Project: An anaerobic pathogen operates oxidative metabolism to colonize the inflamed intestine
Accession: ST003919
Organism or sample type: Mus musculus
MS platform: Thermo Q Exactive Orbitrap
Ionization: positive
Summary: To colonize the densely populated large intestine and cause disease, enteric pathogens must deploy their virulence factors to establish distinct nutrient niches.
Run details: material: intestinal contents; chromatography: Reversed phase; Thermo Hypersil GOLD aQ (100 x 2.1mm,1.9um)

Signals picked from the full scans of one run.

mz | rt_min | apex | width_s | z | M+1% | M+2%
532.294 | 10.20 | 8.0e5 | 3 | 1 | 28 | 9
83.061 | 10.23 | 9.4e5 | 4 | - | - | -
83.061 | 10.24 | 1.1e6 | 7 | - | - | -
234.149 | 10.25 | 2.5e6 | 3 | 1 | 14 | -
396.172 | 10.25 | 9.4e5 | 3 | - | - | -
118.086 | 10.26 | 2.0e6 | 6 | - | - | -
324.217 | 10.29 | 2.2e6 | 3 | 1 | 21 | 2
74.096 | 10.32 | 1.0e6 | 43 | - | - | -
83.061 | 10.35 | 9.7e5 | 3 | - | - | -
616.819 | 10.37 | 1.4e6 | 4 | 2 | 69 | -
229.144 | 10.38 | 8.3e5 | 3 | 1 | 13 | -
402.228 | 10.42 | 8.0e5 | 4 | 2 | 44 | -
516.299 | 10.43 | 1.5e6 | 3 | 1 | 27 | 5
533.326 | 10.43 | 8.0e5 | 3 | 1 | 27 | 5
83.061 | 10.49 | 1.2e6 | 4 | - | - | -
642.277 | 10.52 | 1.0e6 | 3 | 1 | 34 | 8
227.128 | 10.53 | 6.8e6 | 3 | 1 | 14 | 1
267.120 | 10.53 | 4.1e6 | 3 | 1 | 13 | 1
171.149 | 10.53 | 1.1e6 | 4 | 1 | 10 | -
209.117 | 10.53 | 9.1e5 | 3 | 1 | 14 | -
492.774 | 10.53 | 7.9e5 | 3 | 2 | 60 | -
262.165 | 10.53 | 4.0e6 | 3 | 1 | 14 | -
245.138 | 10.53 | 1.8e6 | 3 | 1 | 14 | -
83.061 | 10.53 | 1.1e6 | 4 | - | - | -
169.086 | 10.53 | 8.1e5 | 3 | 1 | 11 | -
290.196 | 10.54 | 2.1e6 | 4 | 1 | 15 | -
118.086 | 10.54 | 2.1e6 | 9 | - | - | -
548.344 | 10.54 | 1.0e6 | 3 | 1 | 31 | 5
642.869 | 10.55 | 1.3e6 | 3 | 2 | 69 | -
349.179 | 10.55 | 1.1e6 | 3 | 1 | 18 | 7
416.167 | 10.59 | 8.1e5 | 3 | 1 | 20 | 8
611.267 | 10.61 | 2.4e6 | 3 | 1 | 30 | 7
532.294 | 10.63 | 1.8e6 | 3 | 1 | 29 | 4
118.086 | 10.64 | 1.9e6 | 1 | - | - | -
260.149 | 10.64 | 1.7e6 | 2 | 1 | 14 | -
288.181 | 10.65 | 9.4e5 | 3 | 1 | 15 | -
118.086 | 10.67 | 1.9e6 | 1 | - | - | -
394.237 | 10.70 | 8.1e5 | 3 | 1 | 20 | 5
219.116 | 10.71 | 1.2e6 | 4 | 1 | 11 | 6
371.161 | 10.71 | 1.1e6 | 3 | 1 | 17 | 5
118.086 | 10.71 | 2.0e6 | 6 | - | - | -
349.179 | 10.72 | 3.3e6 | 3 | 1 | 16 | 5
255.065 | 10.72 | 1.2e6 | 3 | 1 | 15 | -
83.061 | 10.73 | 1.0e6 | 10 | - | - | -
74.096 | 10.77 | 8.9e5 | 7 | - | - | -
83.061 | 10.79 | 1.0e6 | 3 | - | - | -
118.086 | 10.79 | 2.0e6 | 2 | - | - | -
740.655 | 10.81 | 9.1e5 | 3 | 2 | 51 | -
740.906 | 10.81 | 8.0e5 | 3 | - | - | -
651.360 | 10.83 | 1.3e6 | 10 | - | - | -
83.061 | 10.88 | 1.1e6 | 2 | - | - | -
118.086 | 10.89 | 2.0e6 | 11 | - | - | -
83.061 | 10.91 | 1.0e6 | 2 | - | - | -
260.149 | 10.92 | 1.5e6 | 4 | 1 | 14 | -
344.243 | 10.93 | 7.5e5 | 3 | 1 | 20 | -
225.112 | 10.94 | 7.9e5 | 4 | 1 | 12 | -
118.086 | 11.00 | 2.0e6 | 2 | - | - | -
613.283 | 11.00 | 1.4e6 | 3 | 1 | 26 | 7
319.165 | 11.02 | 2.6e6 | 3 | 1 | 18 | -
83.061 | 11.03 | 1.1e6 | 4 | - | - | -
118.086 | 11.06 | 2.3e6 | 3 | - | - | -
277.047 | 11.07 | 2.0e6 | 2 | - | - | -
531.105 | 11.08 | 1.2e6 | 3 | 1 | 38 | 7
300.123 | 11.08 | 1.0e6 | 4 | 1 | 24 | -
277.047 | 11.09 | 2.0e6 | 2 | 1 | 19 | -
118.086 | 11.09 | 2.5e6 | 3 | - | - | -
83.061 | 11.10 | 1.2e6 | 2 | - | - | -
74.096 | 11.10 | 1.0e6 | 3 | - | - | -
514.283 | 11.10 | 8.9e5 | 3 | 1 | 34 | -
496.273 | 11.10 | 7.9e5 | 3 | 1 | 31 | -
549.321 | 11.11 | 2.5e6 | 3 | 1 | 30 | 5
262.165 | 11.12 | 2.1e6 | 4 | 1 | 16 | -
427.190 | 11.14 | 1.5e6 | 3 | 1 | 22 | 6
628.293 | 11.14 | 8.9e5 | 3 | 2 | 58 | -
531.310 | 11.15 | 2.3e6 | 3 | 1 | 29 | 3
118.086 | 11.15 | 2.1e6 | 3 | - | - | -
616.222 | 11.15 | 1.3e6 | 4 | 1 | 30 | 9
606.317 | 11.16 | 1.1e6 | 3 | 1 | 34 | 15
594.240 | 11.16 | 1.1e6 | 3 | 1 | 30 | 8
83.061 | 11.16 | 1.1e6 | 3 | - | - | -
258.084 | 11.18 | 4.9e6 | 2 | - | - | -
411.191 | 11.18 | 1.5e6 | 3 | 1 | 22 | 4
302.139 | 11.20 | 1.9e6 | 4 | 1 | 20 | -
74.096 | 11.20 | 1.6e6 | 4 | 1 | 4 | -
118.086 | 11.20 | 2.2e6 | 14 | - | - | -
489.307 | 11.20 | 9.0e5 | 8 | 1 | 32 | -
83.061 | 11.21 | 1.2e6 | 3 | - | - | -
260.149 | 11.23 | 1.4e6 | 3 | 1 | 14 | -
349.258 | 11.27 | 1.5e6 | 3 | 1 | 22 | -
434.181 | 11.27 | 1.2e6 | 3 | 1 | 25 | 4
83.061 | 11.27 | 1.1e6 | 3 | - | - | -
613.283 | 11.28 | 1.4e6 | 3 | 1 | 28 | 7
83.061 | 11.31 | 1.0e6 | 3 | - | - | -
612.372 | 11.33 | 4.5e6 | 3 | 2 | 64 | -
637.867 | 11.33 | 1.4e6 | 3 | 2 | 75 | -
83.061 | 11.34 | 1.1e6 | 1 | - | - | -
442.164 | 11.37 | 2.6e6 | 3 | 1 | 21 | 5
464.146 | 11.37 | 9.9e5 | 3 | 1 | 22 | -
83.061 | 11.37 | 1.1e6 | 3 | - | - | -
363.238 | 11.37 | 1.1e6 | 3 | 1 | 18 | -
643.293 | 11.37 | 1.0e6 | 3 | 1 | 26 | 8
74.096 | 11.37 | 9.4e5 | 4 | - | - | -
83.061 | 11.40 | 1.0e6 | 1 | - | - | -
74.096 | 11.44 | 8.4e5 | 1 | - | - | -
441.202 | 11.44 | 5.4e6 | 4 | 1 | 26 | -
118.086 | 11.47 | 2.1e6 | 5 | - | - | -
74.096 | 11.47 | 8.9e5 | 2 | - | - | -
285.076 | 11.48 | 5.0e6 | 3 | 1 | 17 | 1
319.165 | 11.48 | 1.4e6 | 3 | 1 | 19 | -
611.267 | 11.49 | 9.1e5 | 3 | 1 | 28 | -
118.086 | 11.53 | 2.1e6 | 2 | - | - | -
83.061 | 11.54 | 1.3e6 | 6 | - | - | -
74.096 | 11.54 | 8.7e5 | 10 | - | - | -
83.061 | 11.57 | 1.3e6 | 2 | 1 | 11 | -
946.461 | 11.57 | 7.7e5 | 4 | 2 | 61 | -
349.258 | 11.57 | 3.1e6 | 3 | 1 | 18 | -
618.238 | 11.57 | 2.5e6 | 11 | 1 | 32 | 9
498.288 | 11.58 | 6.9e6 | 7 | 1 | 29 | -
596.256 | 11.58 | 3.5e6 | 6 | 1 | 26 | 7
928.434 | 11.58 | 1.9e6 | 5 | 2 | 83 | -
944.959 | 11.58 | 1.6e6 | 4 | 1 | 70 | 29
516.299 | 11.58 | 1.2e6 | 6 | - | - | -
919.420 | 11.58 | 1.5e6 | 5 | 2 | 120 | -
927.933 | 11.59 | 1.9e6 | 4 | - | - | -
945.461 | 11.59 | 1.6e6 | 5 | - | - | -
462.267 | 11.61 | 8.3e5 | 8 | - | - | -
650.390 | 11.62 | 1.6e6 | 2 | 3 | 107 | -
480.278 | 11.64 | 3.8e6 | 4 | 1 | 29 | 5
879.441 | 11.64 | 8.5e5 | 3 | 2 | 82 | -
403.102 | 11.66 | 2.1e6 | 3 | 1 | 19 | 3
74.096 | 11.66 | 8.7e5 | 2 | - | - | -
118.086 | 11.69 | 1.9e6 | 1 | - | - | -
83.061 | 11.69 | 1.2e6 | 4 | - | - | -
321.181 | 11.70 | 4.5e6 | 3 | 1 | 16 | 1
118.086 | 11.73 | 2.1e6 | 4 | - | - | -
309.087 | 11.74 | 2.3e6 | 4 | 1 | 19 | 2
74.096 | 11.75 | 1.0e6 | 12 | - | - | -
83.061 | 11.85 | 1.2e6 | 8 | - | - | -
118.086 | 11.86 | 2.3e6 | 6 | - | - | -
591.318 | 11.87 | 1.8e6 | 3 | 1 | 34 | 7
538.281 | 11.87 | 1.7e6 | 3 | 1 | 27 | -
83.061 | 11.87 | 1.2e6 | 1 | - | - | -
319.212 | 11.87 | 1.7e6 | 3 | 1 | 16 | -
1031.591 | 11.87 | 1.2e6 | 2 | 1 | 59 | 24
480.278 | 11.88 | 5.2e6 | 3 | 1 | 27 | 5
336.238 | 11.88 | 1.8e6 | 3 | 1 | 20 | -
498.288 | 11.88 | 1.6e6 | 3 | 1 | 29 | 5
535.332 | 11.88 | 9.8e5 | 3 | 1 | 17 | -
364.269 | 11.88 | 7.9e5 | 3 | 1 | 18 | -
85.085 | 11.89 | 7.7e5 | 7 | - | - | -
406.295 | 11.90 | 2.7e6 | 3 | 1 | 25 | 3
83.061 | 11.90 | 1.3e6 | 2 | - | - | -
507.274 | 11.90 | 1.2e6 | 3 | 1 | 27 | 5
529.294 | 11.97 | 8.6e5 | 3 | 1 | 28 | 4
74.096 | 12.00 | 8.5e5 | 2 | - | - | -
593.333 | 12.03 | 7.0e6 | 3 | 1 | 39 | 7
83.061 | 12.03 | 1.2e6 | 4 | - | - | -
74.096 | 12.04 | 9.1e5 | 3 | - | - | -
467.286 | 12.07 | 1.5e6 | 3 | 1 | 22 | 5
118.086 | 12.08 | 2.2e6 | 1 | - | - | -
531.310 | 12.09 | 8.6e5 | 2 | 1 | 37 | -
539.284 | 12.09 | 9.8e5 | 7 | - | - | -
1040.103 | 12.11 | 1.0e6 | 3 | 1 | 81 | 23
591.318 | 12.11 | 4.3e6 | 2 | 1 | 34 | -
773.945 | 12.11 | 1.2e6 | 3 | 2 | 67 | -
561.357 | 12.11 | 8.9e5 | 5 | 1 | 30 | -
114.619 | 12.11 | 8.2e5 | 4 | - | - | -
1032.092 | 12.11 | 7.5e5 | 3 | 1 | 46 | -
538.281 | 12.11 | 3.4e6 | 7 | - | - | -
462.267 | 12.11 | 2.1e6 | 5 | 1 | 38 | 9
1048.617 | 12.11 | 1.8e6 | 4 | 1 | 65 | -
782.458 | 12.11 | 1.1e6 | 4 | 2 | 72 | -
133.329 | 12.11 | 1.1e6 | 5 | - | - | -
575.336 | 12.11 | 9.9e5 | 5 | 1 | 38 | -
1040.605 | 12.12 | 1.0e6 | 4 | 2 | 80 | -
536.325 | 12.13 | 1.7e6 | 5 | - | - | -
83.061 | 12.13 | 1.7e6 | 9 | 1 | 10 | -
471.354 | 12.13 | 7.8e5 | 3 | 1 | 36 | -
74.096 | 12.15 | 1.2e6 | 8 | - | - | -
423.274 | 12.16 | 7.8e5 | 2 | 1 | 30 | -
529.295 | 12.19 | 1.5e6 | 3 | 1 | 27 | 5
118.086 | 12.19 | 2.3e6 | 3 | - | - | -
591.318 | 12.22 | 2.9e6 | 5 | 1 | 35 | -
363.195 | 12.22 | 2.2e6 | 3 | 1 | 18 | 5
897.030 | 12.23 | 7.9e5 | 2 | 2 | 87 | -
595.349 | 12.25 | 2.0e6 | 3 | 1 | 35 | 6
118.086 | 12.25 | 2.1e6 | 3 | - | - | -
589.302 | 12.25 | 2.4e6 | 3 | 1 | 36 | 3
83.061 | 12.27 | 1.3e6 | 5 | - | - | -
118.086 | 12.29 | 1.9e6 | 2 | - | - | -
325.155 | 12.31 | 1.1e6 | 3 | 1 | 21 | -
336.253 | 12.34 | 9.9e5 | 4 | - | - | -
532.294 | 12.36 | 2.7e6 | 3 | 1 | 28 | 4
118.086 | 12.36 | 2.1e6 | 4 | - | - | -
74.096 | 12.36 | 1.4e6 | 13 | 1 | 5 | -
549.321 | 12.36 | 1.3e6 | 3 | 1 | 27 | 5
363.195 | 12.37 | 1.5e6 | 3 | 1 | 19 | 5
83.061 | 12.39 | 1.4e6 | 9 | - | - | -
118.086 | 12.40 | 2.0e6 | 3 | - | - | -
382.186 | 12.40 | 9.5e5 | 3 | 1 | 21 | 2
83.061 | 12.43 | 1.3e6 | 2 | - | - | -
496.273 | 12.46 | 2.7e6 | 3 | 1 | 27 | 4
478.262 | 12.46 | 1.3e6 | 3 | 1 | 27 | 8
74.096 | 12.47 | 1.4e6 | 7 | - | - | -
1027.559 | 12.48 | 1.4e6 | 3 | 1 | 50 | 20
859.413 | 12.48 | 8.6e5 | 3 | 2 | 90 | -
536.265 | 12.49 | 2.0e6 | 5 | 1 | 31 | 4
496.303 | 12.49 | 8.1e5 | 2 | 1 | 26 | -
118.086 | 12.50 | 2.3e6 | 9 | - | - | -
692.422 | 12.50 | 7.5e5 | 3 | 2 | 65 | -
529.294 | 12.53 | 1.9e6 | 3 | 1 | 27 | -
83.061 | 12.54 | 1.3e6 | 3 | - | - | -
267.116 | 12.56 | 2.9e6 | 3 | 1 | 15 | 5
419.161 | 12.56 | 2.8e6 | 3 | 1 | 19 | 4
489.307 | 12.56 | 2.3e6 | 3 | 1 | 29 | 5
442.237 | 12.56 | 2.2e6 | 3 | 1 | 25 | 5
363.195 | 12.56 | 1.2e6 | 3 | 1 | 18 | -
694.377 | 12.57 | 1.5e6 | 2 | 2 | 76 | -
83.061 | 12.58 | 1.4e6 | 5 | - | - | -
517.331 | 12.60 | 2.6e6 | 2 | 1 | 30 | 5
500.304 | 12.60 | 8.5e5 | 2 | 1 | 30 | 5
442.316 | 12.61 | 3.3e6 | 3 | 1 | 26 | 4
607.175 | 12.62 | 9.1e5 | 2 | 1 | 37 | 7
547.305 | 12.63 | 1.9e6 | 3 | - | - | -
486.322 | 12.64 | 1.4e6 | 2 | 1 | 31 | 5
450.296 | 12.65 | 7.8e5 | 3 | 1 | 32 | -
496.273 | 12.66 | 3.2e6 | 3 | 1 | 30 | 5
531.310 | 12.66 | 7.2e6 | 3 | 1 | 28 | 5
514.284 | 12.66 | 3.1e6 | 2 | 1 | 28 | 4
118.086 | 12.66 | 2.1e6 | 6 | - | - | -
74.096 | 12.67 | 1.6e6 | 15 | - | - | -
83.061 | 12.67 | 1.3e6 | 2 | - | - | -
344.280 | 12.70 | 3.2e6 | 2 | 1 | 22 | 2
118.086 | 12.70 | 2.2e6 | 5 | - | - | -
450.296 | 12.75 | 1.0e6 | 3 | 1 | 27 | 4
118.086 | 12.77 | 2.1e6 | 2 | - | - | -
426.194 | 12.78 | 8.7e5 | 3 | 1 | 21 | 4
514.283 | 12.81 | 8.4e5 | 2 | 1 | 29 | 5
118.086 | 12.82 | 2.3e6 | 3 | - | - | -
83.061 | 12.84 | 1.4e6 | 10 | - | - | -
118.086 | 12.85 | 2.3e6 | 8 | - | - | -
452.312 | 12.86 | 6.8e6 | 2 | 1 | 25 | 3
597.288 | 12.86 | 4.5e6 | 3 | 1 | 29 | 7
74.096 | 12.86 | 3.1e6 | 3 | 1 | 6 | -
344.280 | 12.86 | 2.2e6 | 3 | 1 | 21 | 2
630.298 | 12.89 | 1.3e6 | 3 | 1 | 28 | 7
486.322 | 12.91 | 1.0e6 | 2 | 1 | 32 | 6
74.096 | 12.95 | 1.4e6 | 3 | - | - | -
274.201 | 12.96 | 1.2e6 | 3 | 1 | 15 | -
517.331 | 12.96 | 1.0e6 | 3 | 1 | 30 | -
452.312 | 12.96 | 8.7e5 | 2 | 1 | 27 | 4
597.288 | 12.96 | 1.4e6 | 3 | 1 | 29 | 8
216.196 | 12.96 | 1.1e6 | 3 | 1 | 12 | -
229.144 | 12.96 | 1.0e6 | 3 | 1 | 13 | -
211.133 | 12.96 | 8.8e5 | 4 | 1 | 13 | -
118.086 | 12.98 | 2.3e6 | 2 | - | - | -
83.061 | 13.02 | 1.3e6 | 5 | - | - | -
546.310 | 13.03 | 2.7e6 | 3 | 1 | 31 | 5
563.336 | 13.03 | 2.6e6 | 3 | 1 | 30 | 5
367.209 | 13.05 | 9.9e5 | 2 | 1 | 20 | -
118.086 | 13.05 | 2.3e6 | 2 | - | - | -
345.227 | 13.05 | 1.4e6 | 3 | 1 | 19 | -
390.285 | 13.05 | 1.1e6 | 2 | 1 | 17 | 4
74.096 | 13.06 | 1.5e6 | 4 | - | - | -
362.254 | 13.06 | 9.8e5 | 3 | 1 | 22 | -
452.312 | 13.06 | 9.3e5 | 3 | 1 | 28 | 5
760.923 | 13.07 | 9.1e5 | 2 | 2 | 75 | -
514.283 | 13.07 | 4.9e6 | 2 | 1 | 29 | 5
536.265 | 13.07 | 2.1e6 | 3 | 1 | 33 | 6
83.061 | 13.07 | 1.6e6 | 6 | - | - | -
599.892 | 13.07 | 1.5e6 | 2 | 2 | 62 | -
494.257 | 13.09 | 8.1e5 | 2 | 1 | 34 | 6
211.133 | 13.11 | 5.7e6 | 2 | - | - | -
211.133 | 13.13 | 8.1e6 | 4 | 1 | 13 | 1
74.096 | 13.14 | 1.3e6 | 2 | - | - | -
118.086 | 13.15 | 2.4e6 | 2 | - | - | -
1031.590 | 13.16 | 1.2e6 | 2 | 1 | 67 | 22
1048.617 | 13.16 | 1.1e6 | 2 | 1 | 51 | -
516.299 | 13.16 | 8.6e6 | 3 | 1 | 28 | 4
498.288 | 13.16 | 7.7e6 | 2 | 1 | 27 | 4
480.278 | 13.16 | 5.1e6 | 3 | 1 | 30 | 4
538.281 | 13.16 | 2.1e6 | 3 | 1 | 29 | 5
83.061 | 13.16 | 1.7e6 | 4 | - | - | -
510.328 | 13.17 | 8.9e5 | 4 | 1 | 24 | -
74.096 | 13.18 | 1.3e6 | 2 | - | - | -
517.331 | 13.18 | 6.1e6 | 3 | 1 | 29 | 5
464.283 | 13.18 | 3.0e6 | 3 | 1 | 29 | 4
500.304 | 13.18 | 2.3e6 | 4 | 1 | 27 | 4
482.294 | 13.18 | 2.1e6 | 3 | 1 | 28 | 5
118.086 | 13.19 | 2.5e6 | 2 | 1 | 7 | -
74.096 | 13.19 | 1.3e6 | 1 | - | - | -
521.348 | 13.19 | 1.7e6 | 3 | 1 | 31 | 5
452.312 | 13.19 | 1.3e6 | 2 | 1 | 28 | -
503.337 | 13.19 | 8.5e5 | 3 | 1 | 29 | 4
506.348 | 13.20 | 2.2e6 | 3 | 1 | 28 | 4
543.329 | 13.20 | 8.9e5 | 3 | 1 | 34 | 6
331.248 | 13.20 | 7.6e5 | 3 | - | - | -
503.315 | 13.23 | 1.0e6 | 2 | 1 | 26 | -
87.081 | 13.24 | 8.2e5 | 5 | - | - | -
1048.617 | 13.24 | 3.5e6 | 3 | 1 | 63 | -
538.281 | 13.24 | 3.5e6 | 4 | 1 | 29 | 6
462.267 | 13.24 | 3.2e6 | 3 | 1 | 33 | 8
133.329 | 13.24 | 1.1e6 | 3 | - | - | -
554.245 | 13.24 | 7.6e5 | 4 | 1 | 39 | -
191.164 | 13.25 | 9.6e5 | 5 | 1 | 15 | -
83.061 | 13.25 | 1.9e6 | 4 | 1 | 5 | -
480.278 | 13.26 | 6.6e6 | 3 | 1 | 28 | 5
561.357 | 13.26 | 1.7e6 | 3 | 1 | 28 | -
520.363 | 13.26 | 8.9e5 | 3 | 1 | 30 | -
85.085 | 13.27 | 7.8e5 | 6 | - | - | -
74.096 | 13.27 | 1.4e6 | 3 | - | - | -
535.305 | 13.27 | 1.1e6 | 2 | - | - | -
87.081 | 13.28 | 7.5e5 | 6 | - | - | -
644.313 | 13.30 | 9.6e5 | 3 | 1 | 32 | 7
400.269 | 13.31 | 7.8e5 | 2 | 1 | 24 | -
506.348 | 13.31 | 7.6e5 | 3 | 1 | 30 | 5
723.889 | 13.32 | 9.3e5 | 2 | 2 | 71 | -
74.096 | 13.33 | 1.6e6 | 4 | - | - | -
504.263 | 13.36 | 4.2e6 | 2 | 1 | 25 | 4
74.096 | 13.39 | 1.7e6 | 3 | - | - | -
118.086 | 13.41 | 2.6e6 | 8 | - | - | -
311.222 | 13.42 | 7.4e6 | 2 | 1 | 19 | 2
329.232 | 13.42 | 3.5e6 | 2 | 1 | 22 | 2
293.211 | 13.42 | 3.0e6 | 2 | 1 | 18 | 2
275.201 | 13.42 | 9.2e5 | 2 | 1 | 23 | -
591.318 | 13.42 | 7.8e5 | 2 | 1 | 36 | -
74.096 | 13.42 | 2.0e6 | 8 | - | - | -
83.061 | 13.42 | 1.7e6 | 16 | - | - | -
519.332 | 13.44 | 1.1e6 | 2 | 1 | 33 | -
438.285 | 13.45 | 7.9e5 | 2 | 1 | 26 | -
529.294 | 13.45 | 1.3e6 | 2 | 1 | 30 | 4
470.327 | 13.50 | 8.3e5 | 2 | 1 | 29 | -
515.315 | 13.55 | 1.3e6 | 2 | 1 | 27 | -
118.086 | 13.55 | 2.5e6 | 4 | - | - | -
205.144 | 13.55 | 1.0e6 | 4 | 1 | 12 | 3
482.293 | 13.56 | 5.6e6 | 2 | 1 | 28 | 5
464.283 | 13.56 | 2.0e6 | 3 | 1 | 27 | 5
517.331 | 13.56 | 8.5e5 | 2 | 1 | 29 | -
74.096 | 13.56 | 1.5e6 | 3 | - | - | -
487.342 | 13.58 | 1.8e6 | 2 | 1 | 37 | 7
355.245 | 13.59 | 6.7e6 | 2 | 1 | 19 | 2
378.321 | 13.59 | 7.1e6 | 3 | 1 | 21 | -
297.242 | 13.59 | 3.2e6 | 2 | 1 | 20 | 2
315.253 | 13.59 | 2.8e6 | 2 | 1 | 18 | -
350.290 | 13.59 | 2.2e6 | 3 | 1 | 20 | -
279.232 | 13.59 | 1.7e6 | 2 | 1 | 18 | 2
391.284 | 13.60 | 8.2e5 | 3 | 1 | 25 | -
426.321 | 13.60 | 2.2e6 | 3 | 1 | 27 | 5
74.096 | 13.60 | 1.7e6 | 2 | - | - | -
994.522 | 13.60 | 8.2e5 | 2 | 1 | 64 | 21
373.274 | 13.61 | 6.1e6 | 3 | 1 | 27 | 3
355.263 | 13.61 | 1.5e6 | 3 | 1 | 26 | 4
413.266 | 13.61 | 9.0e5 | 3 | 1 | 32 | -
118.086 | 13.61 | 2.6e6 | 7 | - | - | -
90.526 | 13.61 | 8.5e5 | 3 | - | - | -
214.180 | 13.63 | 7.6e5 | 3 | 1 | 15 | -
226.180 | 13.64 | 5.2e6 | 3 | 1 | 14 | -
289.248 | 13.64 | 4.8e6 | 3 | 1 | 16 | 2
266.173 | 13.64 | 1.4e6 | 3 | 1 | 12 | -
422.290 | 13.65 | 7.4e5 | 3 | - | - | -
405.263 | 13.66 | 7.6e5 | 3 | 1 | 26 | -
548.325 | 13.66 | 7.4e5 | 3 | 1 | 25 | 5
214.180 | 13.67 | 8.6e5 | 5 | - | - | -
515.315 | 13.68 | 4.3e6 | 2 | 1 | 28 | 3
480.278 | 13.68 | 1.7e6 | 2 | 1 | 29 | 5
857.447 | 13.68 | 1.4e6 | 3 | 2 | 97 | -
74.096 | 13.71 | 2.3e6 | 7 | - | - | -
344.280 | 13.72 | 7.9e5 | 3 | 1 | 22 | -
506.278 | 13.73 | 7.7e5 | 3 | 1 | 28 | -
246.243 | 13.74 | 1.4e6 | 3 | 1 | 16 | -
74.096 | 13.74 | 4.1e6 | 4 | 1 | 4 | -
498.288 | 13.74 | 7.7e5 | 3 | 1 | 26 | 4
74.096 | 13.75 | 4.0e6 | 1 | 1 | 4 | -
118.086 | 13.79 | 2.5e6 | 3 | - | - | -
193.159 | 13.79 | 1.5e6 | 4 | 1 | 15 | -
285.206 | 13.81 | 9.3e5 | 3 | 1 | 18 | -
320.243 | 13.81 | 2.0e6 | 3 | 1 | 17 | -
303.217 | 13.81 | 1.6e6 | 3 | 1 | 17 | -
267.195 | 13.81 | 1.6e6 | 2 | 1 | 17 | -
249.185 | 13.81 | 1.6e6 | 3 | 1 | 18 | -
325.198 | 13.81 | 9.6e5 | 3 | 1 | 19 | -
558.310 | 13.83 | 7.4e5 | 2 | 1 | 28 | 4
348.274 | 13.84 | 5.6e6 | 4 | 1 | 19 | 2
376.306 | 13.84 | 2.0e6 | 3 | 1 | 22 | 2
353.230 | 13.84 | 1.3e6 | 3 | 1 | 19 | -
295.227 | 13.84 | 7.6e5 | 4 | 1 | 20 | -
74.096 | 13.86 | 3.8e6 | 1 | - | - | -
506.348 | 13.88 | 1.4e6 | 3 | 1 | 28 | 4
550.341 | 13.88 | 8.9e5 | 3 | 1 | 25 | 4
511.303 | 13.88 | 1.3e6 | 3 | 1 | 31 | 7
489.321 | 13.88 | 1.1e6 | 3 | 1 | 32 | 6
520.364 | 13.90 | 1.7e6 | 3 | 1 | 34 | 6
503.337 | 13.90 | 1.4e6 | 3 | 1 | 30 | 5
118.086 | 13.90 | 2.6e6 | 4 | - | - | -
262.238 | 13.91 | 1.6e6 | 3 | 1 | 16 | -
118.086 | 13.93 | 2.5e6 | 1 | - | - | -
817.582 | 13.93 | 1.9e6 | 2 | 1 | 52 | 13
391.284 | 13.94 | 3.7e6 | 3 | 1 | 26 | 3
355.263 | 13.94 | 3.5e6 | 3 | 1 | 28 | 3
431.277 | 13.94 | 1.4e6 | 2 | 1 | 29 | 4
